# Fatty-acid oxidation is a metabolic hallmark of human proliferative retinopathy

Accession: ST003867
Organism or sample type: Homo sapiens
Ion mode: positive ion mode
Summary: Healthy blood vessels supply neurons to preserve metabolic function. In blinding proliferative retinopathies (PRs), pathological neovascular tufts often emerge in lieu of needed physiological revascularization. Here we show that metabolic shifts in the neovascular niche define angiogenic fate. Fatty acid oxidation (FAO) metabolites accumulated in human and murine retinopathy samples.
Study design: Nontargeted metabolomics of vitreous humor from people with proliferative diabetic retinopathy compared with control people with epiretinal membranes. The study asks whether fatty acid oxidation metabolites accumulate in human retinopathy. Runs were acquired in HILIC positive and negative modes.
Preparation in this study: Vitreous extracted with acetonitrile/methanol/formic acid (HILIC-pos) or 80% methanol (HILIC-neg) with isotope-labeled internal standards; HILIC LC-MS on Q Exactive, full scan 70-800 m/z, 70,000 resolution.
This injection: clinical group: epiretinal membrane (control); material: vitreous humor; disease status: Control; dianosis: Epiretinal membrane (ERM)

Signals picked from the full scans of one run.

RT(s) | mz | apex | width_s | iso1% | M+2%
115 | 239.128 | 8.8e5 | 7 | 15 | -
115 | 279.123 | 4.8e5 | 5 | - | -
115 | 127.039 | 4.6e5 | 3 | - | -
115 | 416.174 | 2.6e5 | 4 | - | -
115 | 145.049 | 1.9e5 | 3 | - | -
115 | 459.248 | 1.9e5 | 3 | - | -
115 | 464.249 | 1.7e5 | 9 | - | -
115 | 414.256 | 1.6e5 | 4 | - | -
115 | 366.373 | 1.5e5 | 2 | - | -
115 | 176.107 | 1.5e5 | 3 | - | -
115 | 203.107 | 1.5e5 | 9 | - | -
115 | 115.054 | 1.3e5 | 3 | - | -
115 | 191.128 | 1.1e5 | 3 | - | -
115 | 108.058 | 1.0e5 | 3 | - | -
116 | 103.801 | 7.0e5 | 4 | - | -
116 | 129.055 | 6.4e5 | 5 | - | -
116 | 260.149 | 4.6e5 | 7 | - | -
116 | 136.022 | 4.6e5 | 13 | - | -
116 | 277.107 | 4.1e5 | 5 | - | -
116 | 278.160 | 3.6e5 | 6 | - | -
116 | 105.070 | 2.9e5 | 6 | - | -
116 | 263.128 | 2.3e5 | 6 | - | -
116 | 104.052 | 2.3e5 | 3 | - | -
116 | 145.101 | 2.1e5 | 8 | - | -
116 | 226.216 | 1.8e5 | 6 | - | -
116 | 414.986 | 1.8e5 | 3 | - | -
116 | 514.316 | 1.5e5 | 4 | - | -
116 | 299.162 | 1.5e5 | 3 | - | -
116 | 120.087 | 1.5e5 | 3 | - | -
116 | 415.441 | 1.4e5 | 3 | - | -
116 | 132.081 | 1.2e5 | 2 | - | -
117 | 340.357 | 6.3e5 | 3 | - | -
117 | 416.200 | 5.0e5 | 4 | - | -
117 | 275.258 | 4.8e5 | 4 | - | -
117 | 91.054 | 3.5e5 | 5 | - | -
117 | 488.301 | 3.3e5 | 5 | - | -
117 | 186.185 | 2.9e5 | 5 | - | -
117 | 117.070 | 2.9e5 | 5 | - | -
117 | 321.315 | 2.8e5 | 3 | - | -
117 | 367.202 | 1.6e5 | 4 | - | -
117 | 261.243 | 4.0e5 | 4 | - | -
117 | 256.227 | 3.9e5 | 6 | - | -
117 | 242.175 | 3.6e5 | 4 | - | -
117 | 320.207 | 2.9e5 | 4 | - | -
117 | 375.201 | 2.0e5 | 4 | - | -
117 | 564.498 | 1.6e5 | 5 | - | -
117 | 204.123 | 1.5e5 | 4 | - | -
117 | 238.188 | 1.5e5 | 8 | - | -
117 | 236.201 | 1.2e5 | 3 | - | -
118 | 163.148 | 1.3e6 | 4 | 15 | -
118 | 227.164 | 1.0e6 | 4 | - | -
118 | 181.159 | 9.4e5 | 4 | 14 | -
118 | 254.211 | 6.8e5 | 5 | - | -
118 | 450.270 | 4.8e5 | 4 | - | -
118 | 245.175 | 4.0e5 | 4 | - | -
118 | 128.107 | 3.5e5 | 4 | - | -
118 | 273.133 | 3.3e5 | 4 | - | -
118 | 376.233 | 3.0e5 | 15 | - | -
118 | 252.144 | 2.6e5 | 3 | - | -
118 | 200.201 | 1.9e5 | 3 | - | -
118 | 305.269 | 1.9e5 | 4 | - | -
118 | 444.307 | 1.8e5 | 2 | - | -
118 | 245.102 | 1.7e5 | 7 | - | -
118 | 86.060 | 1.4e5 | 5 | - | -
118 | 675.676 | 1.3e5 | 2 | - | -
118 | 340.321 | 8.5e4 | 2 | - | -
118 | 175.148 | 1.3e6 | 4 | 17 | -
118 | 217.107 | 9.4e5 | 79 | 14 | -
118 | 247.227 | 7.6e5 | 4 | 15 | -
118 | 149.133 | 5.3e5 | 4 | - | -
118 | 170.154 | 4.1e5 | 4 | - | -
118 | 224.165 | 4.1e5 | 4 | - | -
118 | 190.123 | 3.8e5 | 6 | - | -
118 | 131.086 | 3.2e5 | 4 | - | -
118 | 368.316 | 2.9e5 | 9 | - | -
118 | 194.162 | 2.7e5 | 3 | - | -
118 | 250.178 | 2.5e5 | 4 | - | -
118 | 234.134 | 2.3e5 | 5 | - | -
118 | 312.326 | 2.1e5 | 3 | - | -
118 | 94.065 | 1.9e5 | 4 | - | -
118 | 221.175 | 1.8e5 | 3 | - | -
118 | 405.309 | 1.8e5 | 4 | - | -
118 | 267.207 | 1.7e5 | 2 | - | -
118 | 301.089 | 1.3e5 | 6 | - | -
118 | 84.064 | 1.2e5 | 7 | - | -
118 | 79.054 | 1.1e5 | 2 | - | -
119 | 237.185 | 9.5e5 | 5 | - | -
119 | 310.310 | 7.5e5 | 3 | 21 | -
119 | 295.227 | 6.8e5 | 3 | 23 | -
119 | 218.118 | 5.9e5 | 6 | 17 | -
119 | 408.309 | 5.7e5 | 4 | 18 | -
119 | 431.384 | 4.6e5 | 4 | 28 | -
119 | 381.218 | 2.7e5 | 6 | - | -
119 | 272.222 | 2.5e5 | 6 | - | -
119 | 359.206 | 1.9e5 | 5 | - | -
119 | 508.312 | 1.7e5 | 4 | - | -
119 | 334.310 | 1.4e5 | 6 | - | -
119 | 142.094 | 9.7e4 | 3 | - | -
119 | 401.337 | 9.6e5 | 3 | 20 | -
119 | 211.133 | 9.0e5 | 15 | - | -
